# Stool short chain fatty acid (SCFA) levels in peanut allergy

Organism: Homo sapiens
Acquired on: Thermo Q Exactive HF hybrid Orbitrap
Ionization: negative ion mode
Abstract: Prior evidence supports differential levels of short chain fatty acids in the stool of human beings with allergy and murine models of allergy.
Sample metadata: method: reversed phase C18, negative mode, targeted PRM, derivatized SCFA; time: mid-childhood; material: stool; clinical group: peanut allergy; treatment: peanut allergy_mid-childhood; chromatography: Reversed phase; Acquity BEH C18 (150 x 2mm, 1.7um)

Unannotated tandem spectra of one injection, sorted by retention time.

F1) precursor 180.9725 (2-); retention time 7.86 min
BEGIN PEAKS
136.9826, 100
112.9845, 99
92.9926, 38
180.9727, 20
65.3859, 3
92.9187, 3
60.2988, 2
131.1828, 2
155.5944, 2
58.2763, 2
173.9000, 2
54.0207, 2
77.6913, 2
58.6443, 2
END PEAKS

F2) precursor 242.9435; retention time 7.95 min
BEGIN PEAKS
174.9553, 100
146.9603, 62
118.9654, 5
51.9068, 1
END PEAKS

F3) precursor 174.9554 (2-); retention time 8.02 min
BEGIN PEAKS
146.9602, 100
118.9652, 21
174.9554, 9
116.9274, 1
54.6625, 1
END PEAKS

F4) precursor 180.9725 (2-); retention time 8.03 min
BEGIN PEAKS
136.9826, 100
112.9844, 94
92.9926, 32
180.9726, 25
122.0541, 2
86.9861, 2
52.9600, 2
89.9002, 2
63.8424, 2
161.6824, 2
139.8652, 2
171.4035, 2
END PEAKS

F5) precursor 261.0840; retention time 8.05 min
BEGIN PEAKS
225.1070, 100
137.0345, 17
182.1013, 6
152.0454, 2
END PEAKS

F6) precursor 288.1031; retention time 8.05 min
BEGIN PEAKS
61.9872, 100
133.8430, 2
181.8645, 2
102.0627, 2
124.9943, 2
END PEAKS

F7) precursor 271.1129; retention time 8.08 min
BEGIN PEAKS
225.1067, 100
218.7031, 25
137.0343, 22
73.7687, 12
92.1925, 11
END PEAKS

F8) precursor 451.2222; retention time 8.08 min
BEGIN PEAKS
225.1071, 100
137.0343, 23
289.0640, 8
196.2281, 6
END PEAKS

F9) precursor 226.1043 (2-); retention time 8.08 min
BEGIN PEAKS
138.0385, 100
137.0346, 75
183.1043, 39
153.0492, 8
152.0450, 7
208.0989, 6
182.1010, 6
107.0366, 4
154.0663, 3
179.1086, 2
108.0399, 2
153.0609, 2
END PEAKS

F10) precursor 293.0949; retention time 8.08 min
BEGIN PEAKS
225.1070, 100
137.0348, 21
182.1001, 6
152.0450, 3
END PEAKS

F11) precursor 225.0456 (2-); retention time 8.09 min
BEGIN PEAKS
137.0346, 100
182.1008, 23
152.0454, 10
107.0364, 3
207.0967, 3
152.0570, 2
153.0627, 2
178.1056, 1
122.0238, 1
178.0260, 1
END PEAKS

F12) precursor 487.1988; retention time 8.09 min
BEGIN PEAKS
225.1065, 100
400.0185, 31
406.3539, 29
439.9114, 28
END PEAKS

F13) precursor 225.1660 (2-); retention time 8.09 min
BEGIN PEAKS
137.0346, 100
182.1007, 22
152.0457, 11
107.0368, 4
207.0956, 4
153.0628, 2
152.0569, 2
178.1057, 1
121.0397, 1
END PEAKS

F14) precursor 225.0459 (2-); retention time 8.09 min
BEGIN PEAKS
137.0346, 100
182.1007, 29
152.0454, 11
107.0365, 4
207.0966, 4
153.0623, 3
152.0571, 2
178.1058, 2
154.0690, 1
122.0232, 1
178.0248, 1
END PEAKS

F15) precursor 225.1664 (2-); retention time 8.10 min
BEGIN PEAKS
137.0346, 100
182.1006, 25
152.0453, 9
107.0365, 4
207.0959, 4
153.0629, 2
152.0567, 2
178.1048, 2
57.1139, 2
154.0686, 1
75.7347, 1
120.0680, 1
END PEAKS

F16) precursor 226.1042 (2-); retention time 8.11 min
BEGIN PEAKS
138.0384, 100
137.0346, 71
183.1043, 43
152.0452, 9
153.0491, 9
182.1007, 6
208.0996, 6
108.0398, 3
153.0606, 3
154.0669, 3
179.1085, 2
152.0574, 2
END PEAKS

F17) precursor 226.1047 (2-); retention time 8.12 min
BEGIN PEAKS
138.0384, 100
137.0347, 77
183.1044, 45
153.0487, 12
208.0986, 8
182.1007, 7
152.0453, 7
108.0399, 4
107.0366, 4
154.0660, 3
153.0607, 3
119.9764, 2
65.2220, 2
END PEAKS

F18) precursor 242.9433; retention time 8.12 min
BEGIN PEAKS
174.9553, 100
146.9601, 64
118.9652, 6
148.9614, 2
END PEAKS

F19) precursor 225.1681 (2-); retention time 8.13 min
BEGIN PEAKS
137.0346, 100
182.1008, 24
152.0450, 11
207.0960, 3
107.0366, 3
152.0559, 2
57.1118, 2
178.1061, 1
133.8897, 1
118.7525, 1
126.9093, 1
END PEAKS

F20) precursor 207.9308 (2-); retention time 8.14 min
BEGIN PEAKS
103.9191, 100
87.9241, 74
179.9354, 20
123.9452, 14
105.9345, 13
104.9271, 11
88.9315, 8
106.9426, 7
104.2361, 6
153.6746, 5
204.5776, 5
98.7926, 5
99.9317, 5
84.8398, 5
END PEAKS

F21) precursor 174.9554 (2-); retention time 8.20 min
BEGIN PEAKS
146.9602, 100
118.9651, 19
174.9552, 10
116.9272, 2
102.9701, 1
54.6520, 1
END PEAKS

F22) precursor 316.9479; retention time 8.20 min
BEGIN PEAKS
5277.6440, 100
END PEAKS

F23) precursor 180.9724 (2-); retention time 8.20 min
BEGIN PEAKS
136.9825, 100
112.9845, 89
92.9926, 37
180.9729, 22
92.9183, 4
166.5630, 2
95.9794, 2
57.1285, 2
67.9942, 2
93.8464, 2
54.8853, 1
END PEAKS

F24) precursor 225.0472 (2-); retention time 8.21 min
BEGIN PEAKS
137.0346, 100
152.0453, 51
182.1008, 39
122.0236, 7
207.0958, 6
107.0365, 4
150.0189, 4
106.0288, 4
178.0255, 3
153.0632, 3
92.0255, 2
57.0526, 2
178.1055, 2
145.0729, 2
122.0475, 2
146.0478, 1
END PEAKS

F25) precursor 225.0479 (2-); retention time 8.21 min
BEGIN PEAKS
137.0346, 100
152.0453, 51
182.1008, 44
152.0569, 7
207.0958, 7
122.0233, 5
107.0365, 4
178.0249, 4
150.0184, 4
178.1055, 4
153.0629, 2
164.0577, 2
106.0292, 2
122.0471, 2
146.0476, 1
145.0732, 1
END PEAKS

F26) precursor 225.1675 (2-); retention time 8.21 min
BEGIN PEAKS
137.0346, 100
152.0453, 54
182.1008, 47
207.0959, 7
107.0364, 6
122.0233, 5
178.0254, 4
178.1057, 3
150.0187, 3
106.0282, 3
153.0626, 3
146.0470, 2
73.5874, 2
147.5574, 2
END PEAKS

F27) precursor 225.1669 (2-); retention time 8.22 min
BEGIN PEAKS
137.0346, 100
152.0452, 49
182.1008, 41
122.0237, 7
152.0568, 7
207.0957, 6
107.0362, 6
150.0186, 4
178.1063, 3
153.0634, 3
106.0286, 3
164.0590, 2
122.0473, 2
92.0253, 2
140.2291, 2
178.0251, 2
121.0384, 1
57.1119, 1
END PEAKS

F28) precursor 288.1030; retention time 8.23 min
BEGIN PEAKS
61.9871, 100
266.8729, 1
57.0318, 1
160.8799, 1
END PEAKS

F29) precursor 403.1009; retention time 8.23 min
BEGIN PEAKS
208.0359, 100
403.1012, 44
137.0346, 31
180.0406, 18
250.0460, 11
178.0256, 9
122.0240, 8
385.0899, 5
150.0185, 3
232.0354, 2
234.0525, 2
194.0564, 2
152.0465, 2
96.0080, 2
92.0253, 2
367.6710, 2
END PEAKS

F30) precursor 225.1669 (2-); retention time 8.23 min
BEGIN PEAKS
137.0346, 100
152.0454, 56
182.1008, 39
122.0235, 8
207.0965, 6
107.0365, 5
178.0252, 4
106.0288, 3
150.0183, 3
178.1063, 3
122.0476, 2
146.0470, 2
164.0590, 2
57.0524, 2
150.0404, 2
114.3638, 1
106.3241, 1
92.0254, 1
153.0628, 1
237.7550, 1
170.2961, 1
104.4591, 1
END PEAKS

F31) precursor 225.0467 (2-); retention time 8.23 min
BEGIN PEAKS
137.0346, 100
152.0452, 52
182.1006, 42
152.0569, 7
207.0963, 6
122.0241, 5
178.0255, 5
107.0366, 3
150.0190, 3
106.0287, 2
178.1056, 2
146.0476, 2
164.0586, 2
122.0473, 2
153.0623, 2
END PEAKS

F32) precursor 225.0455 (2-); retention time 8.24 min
BEGIN PEAKS
137.0346, 100
152.0454, 53
182.1008, 46
152.0572, 7
122.0237, 5
207.0959, 5
107.0364, 5
178.0255, 4
178.1053, 3
106.0288, 3
150.0186, 3
153.0631, 2
92.0255, 2
141.5328, 2
END PEAKS

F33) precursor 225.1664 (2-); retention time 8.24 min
BEGIN PEAKS
137.0346, 100
152.0453, 50
182.1007, 39
152.0568, 6
150.0186, 5
122.0237, 4
107.0365, 4
207.0963, 4
178.0249, 3
178.1056, 2
106.0284, 2
122.0471, 2
153.0626, 2
132.3011, 2
164.0572, 2
END PEAKS

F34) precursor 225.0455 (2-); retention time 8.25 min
BEGIN PEAKS
137.0346, 100
152.0453, 59
182.1007, 43
207.0952, 6
122.0235, 6
178.0250, 5
107.0366, 5
106.0286, 3
150.0188, 3
178.1055, 3
153.0630, 2
92.0254, 2
END PEAKS

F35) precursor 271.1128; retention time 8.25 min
BEGIN PEAKS
225.1070, 100
104.2319, 23
66.2988, 23
105.8225, 20
115.2046, 19
100.9881, 19
67.4039, 18
75.3472, 18
78.7143, 17
62.2212, 16
END PEAKS

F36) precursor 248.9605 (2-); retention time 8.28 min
BEGIN PEAKS
112.9845, 100
192.9279, 5
187.7448, 4
62.7613, 3
124.9269, 3
237.2224, 3
184.7949, 3
180.9232, 3
264.0440, 3
81.5117, 3
209.5324, 3
87.1013, 3
END PEAKS

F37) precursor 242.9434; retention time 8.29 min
BEGIN PEAKS
174.9553, 100
146.9602, 68
118.9650, 5
116.9271, 2
END PEAKS

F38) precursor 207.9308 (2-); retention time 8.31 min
BEGIN PEAKS
103.9190, 100
87.9242, 79
179.9342, 17
123.9454, 13
104.9268, 10
106.9422, 10
105.9346, 8
83.4252, 7
145.9293, 6
118.9427, 5
96.0311, 5
END PEAKS

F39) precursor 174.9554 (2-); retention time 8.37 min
BEGIN PEAKS
146.9601, 100
118.9651, 20
174.9554, 9
116.9274, 2
END PEAKS

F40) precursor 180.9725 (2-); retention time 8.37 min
BEGIN PEAKS
136.9826, 100
112.9845, 96
92.9926, 33
180.9727, 25
136.9087, 3
83.8222, 2
92.9182, 2
125.5195, 2
74.1897, 2
57.1263, 2
105.8094, 2
75.9755, 2
54.3984, 2
144.5468, 2
119.2302, 2
END PEAKS

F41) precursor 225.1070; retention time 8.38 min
BEGIN PEAKS
225.1068, 100
137.0346, 43
152.0453, 15
182.1009, 15
152.0569, 2
207.0958, 2
107.0364, 2
122.0235, 1
153.0632, 1
154.0691, 1
164.0581, 1
150.0187, 1
178.1061, 1
178.0248, 1
81.1103, 1
192.9075, 1
69.9839, 1
END PEAKS

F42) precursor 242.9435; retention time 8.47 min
BEGIN PEAKS
174.9554, 100
146.9602, 63
118.9645, 3
231.9292, 2
147.9506, 2
END PEAKS

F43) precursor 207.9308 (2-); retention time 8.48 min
BEGIN PEAKS
103.9191, 100
87.9240, 83
179.9356, 27
104.9267, 16
105.9349, 15
123.9450, 9
118.9432, 8
117.6740, 7
160.4074, 6
106.9426, 6
91.2891, 6
75.0562, 6
139.9982, 5
86.0043, 5
END PEAKS

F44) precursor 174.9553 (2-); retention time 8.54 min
BEGIN PEAKS
146.9602, 100
118.9651, 20
174.9553, 11
116.9273, 2
54.6625, 1
END PEAKS

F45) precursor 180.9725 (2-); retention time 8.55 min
BEGIN PEAKS
112.9845, 100
136.9826, 95
92.9926, 32
180.9727, 22
57.1261, 3
65.3842, 2
175.8875, 2
197.8203, 2
184.5447, 2
123.4834, 2
166.0237, 2
63.4467, 2
68.3081, 2
68.1098, 2
END PEAKS

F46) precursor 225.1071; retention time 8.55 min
BEGIN PEAKS
225.1069, 100
137.0346, 47
182.1009, 14
152.0449, 12
152.0574, 2
107.0366, 2
122.0231, 2
214.0774, 2
207.0952, 2
END PEAKS

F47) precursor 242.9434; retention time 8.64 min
BEGIN PEAKS
174.9553, 100
146.9602, 63
118.9652, 4
50.9161, 2
78.0192, 2
END PEAKS

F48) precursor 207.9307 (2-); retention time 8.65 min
BEGIN PEAKS
103.9190, 100
87.9240, 85
179.9355, 25
104.9269, 15
123.9454, 14
105.9350, 13
166.0610, 10
88.9319, 10
106.9423, 8
145.9292, 6
74.0597, 6
101.9398, 6
191.3601, 6
64.3121, 6
67.0677, 6
93.5368, 6
98.8435, 5
END PEAKS

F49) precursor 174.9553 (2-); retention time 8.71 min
BEGIN PEAKS
146.9601, 100
118.9651, 21
174.9552, 10
116.9276, 2
54.6623, 1
END PEAKS

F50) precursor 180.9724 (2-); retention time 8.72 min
BEGIN PEAKS
112.9845, 100
136.9825, 97
92.9926, 37
180.9731, 20
92.9188, 4
178.2554, 2
57.1297, 2
74.8021, 2
END PEAKS

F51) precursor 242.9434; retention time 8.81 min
BEGIN PEAKS
174.9553, 100
146.9603, 68
118.9653, 4
121.0280, 2
50.9522, 2
END PEAKS

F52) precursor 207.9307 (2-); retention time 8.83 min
BEGIN PEAKS
103.9189, 100
87.9240, 83
179.9346, 17
104.9265, 13
105.9342, 11
123.9452, 9
88.9321, 7
163.9857, 7
213.6818, 6
51.8927, 5
68.7281, 5
95.3270, 5
END PEAKS

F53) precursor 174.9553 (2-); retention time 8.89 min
BEGIN PEAKS
146.9601, 100
118.9651, 19
174.9553, 10
116.9274, 2
54.6608, 1
END PEAKS

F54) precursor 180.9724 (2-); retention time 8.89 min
BEGIN PEAKS
136.9826, 100
112.9844, 99
92.9925, 37
180.9728, 24
65.3873, 2
92.9181, 2
125.0254, 2
167.6644, 2
82.1229, 2
86.9791, 2
113.1785, 2
END PEAKS

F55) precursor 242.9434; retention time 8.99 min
BEGIN PEAKS
174.9553, 100
146.9602, 64
118.9652, 5
73.9109, 2
78.0373, 2
END PEAKS

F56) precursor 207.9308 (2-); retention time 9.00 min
BEGIN PEAKS
103.9190, 100
87.9240, 79
179.9356, 18
104.9268, 16
88.9322, 10
123.9457, 10
163.9856, 10
105.9348, 8
118.9424, 7
145.9294, 7
162.4837, 7
187.7710, 6
78.2472, 6
125.7942, 6
90.9471, 6
90.9065, 5
117.9559, 5
64.6993, 5
END PEAKS

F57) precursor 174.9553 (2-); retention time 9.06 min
BEGIN PEAKS
146.9602, 100
118.9651, 20
174.9554, 11
116.9273, 2
54.6615, 1
END PEAKS

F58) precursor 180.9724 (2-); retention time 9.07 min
BEGIN PEAKS
136.9826, 100
112.9845, 91
92.9926, 33
180.9729, 23
117.6665, 2
57.2108, 2
115.4480, 2
92.9191, 2
117.3778, 2
66.3865, 2
51.2133, 2
85.0103, 2
END PEAKS

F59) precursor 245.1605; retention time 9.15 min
BEGIN PEAKS
245.1604, 100
137.0346, 47
153.0514, 4
138.0406, 4
202.1536, 4
107.0361, 2
201.1470, 1
108.0424, 1
END PEAKS

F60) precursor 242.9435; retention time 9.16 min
BEGIN PEAKS
174.9554, 100
146.9602, 74
118.9647, 5
137.0348, 2
142.0064, 2
END PEAKS

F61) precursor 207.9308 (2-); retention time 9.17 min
BEGIN PEAKS
87.9241, 100
103.9190, 98
179.9358, 33
123.9452, 12
105.9350, 11
118.9433, 10
88.9318, 9
104.9268, 8
106.9428, 7
172.1573, 7
76.4522, 6
133.8809, 6
196.8247, 6
169.9242, 6
73.7721, 6
71.2583, 6
65.1046, 6
173.6882, 6
END PEAKS

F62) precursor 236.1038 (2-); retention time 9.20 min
BEGIN PEAKS
236.1038, 100
137.0346, 59
193.0976, 7
152.0454, 6
107.0365, 3
151.0500, 2
165.0664, 1
218.0934, 1
122.0242, 1
243.3987, 1
57.1144, 1
END PEAKS

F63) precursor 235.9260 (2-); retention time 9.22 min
BEGIN PEAKS
137.0346, 100
103.9190, 14
193.0979, 11
152.0455, 11
87.9242, 9
146.9374, 7
102.9475, 5
107.0367, 5
88.9320, 3
218.0928, 3
151.0504, 2
164.9302, 2
145.9294, 2
122.0238, 2
164.0582, 2
101.9399, 2
190.9279, 2
90.9481, 1
106.9430, 1
165.0671, 1
102.2647, 1
END PEAKS
